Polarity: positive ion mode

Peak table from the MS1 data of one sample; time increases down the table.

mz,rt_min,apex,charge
633.606,16.41,3.6e1,-
413.285,16.41,3.2e1,-
217.110,16.41,2.4e1,-
679.707,16.41,2.2e1,-
336.325,16.41,1.8e1,-
484.391,16.41,1.8e1,-
533.378,16.41,1.3e1,-
454.441,16.41,1.2e1,-
492.463,16.41,1.1e1,-
550.548,16.42,4.9e1,-
602.569,16.42,4.6e1,-
579.570,16.42,4.5e1,-
630.605,16.42,4.5e1,-
563.537,16.42,4.3e1,-
540.558,16.42,4.0e1,-
575.530,16.42,3.9e1,-
553.558,16.42,3.6e1,-
589.546,16.42,3.1e1,-
523.512,16.42,2.1e1,-
429.321,16.42,2.0e1,-
415.302,16.42,1.7e1,-
542.463,16.42,1.7e1,-
751.521,16.42,1.5e1,-
749.711,16.42,1.0e1,-
658.616,16.43,4.5e1,-
496.479,16.43,3.1e1,-
601.563,16.43,2.8e1,-
687.649,16.43,2.7e1,-
722.741,16.43,2.5e1,-
149.022,16.43,1.1e1,-
618.604,16.44,4.9e1,-
616.588,16.44,4.6e1,-
445.324,16.44,3.2e1,-
628.587,16.44,3.1e1,-
686.666,16.44,2.6e1,-
724.673,16.44,2.1e1,-
371.278,16.44,1.9e1,-
760.733,16.44,1.5e1,-
576.555,16.45,5.0e1,-
593.576,16.45,4.2e1,-
